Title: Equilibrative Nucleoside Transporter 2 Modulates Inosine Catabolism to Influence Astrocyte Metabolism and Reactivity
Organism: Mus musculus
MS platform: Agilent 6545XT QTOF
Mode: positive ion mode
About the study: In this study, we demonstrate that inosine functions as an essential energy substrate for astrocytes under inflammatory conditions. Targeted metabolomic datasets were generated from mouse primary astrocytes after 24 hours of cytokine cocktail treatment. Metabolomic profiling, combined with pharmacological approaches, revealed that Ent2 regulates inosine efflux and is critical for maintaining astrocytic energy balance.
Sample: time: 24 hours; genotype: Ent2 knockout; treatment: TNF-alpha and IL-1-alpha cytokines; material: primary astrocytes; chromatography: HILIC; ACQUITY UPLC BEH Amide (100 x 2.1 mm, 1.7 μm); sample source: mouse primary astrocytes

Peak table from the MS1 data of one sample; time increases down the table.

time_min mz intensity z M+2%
3.83 375.097 5.2e2 - -
3.83 470.806 5.1e2 - -
3.83 486.837 4.6e2 - -
3.83 465.332 3.0e2 - -
3.84 364.842 1.0e3 - -
3.84 96.928 5.9e2 - -
3.84 388.860 5.6e2 - -
3.84 356.855 4.7e2 - -
3.84 462.818 4.3e2 - -
3.84 502.811 3.5e2 - -
3.85 306.857 1.2e3 - -
3.85 404.834 5.3e2 - -
3.86 380.816 6.2e2 - -
3.86 420.807 3.9e2 - -
3.87 388.803 1.0e3 - -
3.87 372.829 6.7e2 - -
3.88 266.865 1.3e3 - -
3.88 526.713 4.8e2 - -
3.88 428.795 4.2e2 - -
3.88 510.740 4.0e2 - -
3.88 284.837 3.2e2 - -
3.88 324.830 3.2e2 - -
3.88 204.226 3.1e2 - -
3.88 444.769 5.7e2 - -
3.88 494.766 4.2e2 - -
3.89 282.838 1.4e3 - -
3.89 322.831 1.2e3 - -
3.89 229.155 6.1e2 - -
3.90 338.805 1.3e3 - -
3.90 404.776 1.3e3 - -
3.90 157.169 5.1e2 - -
3.90 542.688 4.0e2 - -
3.90 406.775 3.7e2 - -
3.91 460.743 6.1e2 - -
3.91 99.099 4.5e2 - -
3.91 422.748 3.7e2 - -
3.91 300.811 3.5e2 - -
3.91 95.060 3.1e2 - -
3.92 217.129 6.2e2 - -
3.92 96.069 5.7e2 - -
3.93 420.750 1.0e3 - -
3.93 162.113 9.5e2 - -
3.93 340.803 4.4e2 - -
3.94 298.813 9.7e2 - -
3.94 476.716 4.2e2 - -
3.95 165.054 4.0e2 - -
3.96 241.154 5.2e2 - -
3.97 314.786 3.5e2 - -
3.97 191.040 3.4e2 - -
3.98 186.197 3.4e2 - -
3.99 222.987 7.2e2 - -
3.99 128.126 5.3e2 - -
3.99 366.907 3.6e2 - -
3.99 147.169 3.1e2 - -
3.99 109.076 2.9e2 - -
4.00 244.969 5.5e2 - -
4.00 207.014 4.3e2 - -
4.00 227.187 3.6e2 - -
4.00 159.169 3.2e2 - -
4.01 101.070 9.3e2 - -
4.01 85.028 8.8e2 - -
4.01 204.226 4.4e2 - -
4.02 156.102 9.0e2 - -
4.02 147.077 7.4e2 - -
4.02 58.065 6.1e2 - -
4.02 156.149 5.2e2 - -
4.02 260.944 4.6e2 - -
4.02 121.064 3.5e2 - -
4.03 69.034 8.7e2 - -
4.03 98.975 4.6e2 - -
4.03 194.117 4.3e2 - -
4.03 200.095 3.1e2 - -
4.03 132.076 1.3e3 - -
4.03 124.087 7.2e2 - -
4.03 104.071 6.9e2 - -
4.03 143.154 5.3e2 - -
4.03 93.070 4.1e2 - -
4.03 225.131 4.1e2 - -
4.03 274.151 3.2e2 - -
4.05 101.060 9.4e2 - -
4.05 70.065 4.1e2 - -
4.07 153.138 3.8e2 - -
4.09 161.137 9.7e2 - -
4.09 441.089 8.4e2 - -
4.09 368.109 3.0e2 - -
4.10 214.948 1.1e3 - -
4.10 167.066 7.4e2 - -
4.10 286.212 3.9e2 - -
4.10 444.086 3.9e2 - -
4.11 385.123 5.5e2 - -
4.11 383.068 5.2e2 - -
4.11 268.878 4.8e2 - -
4.12 252.904 7.4e2 - -
4.12 207.206 7.0e2 - -
4.12 306.088 6.6e2 - -
4.12 344.073 4.4e2 - -
4.13 240.099 1.2e3 - -
4.13 522.201 8.7e2 - -
4.13 262.103 7.7e2 - -
4.13 561.153 7.7e2 - -
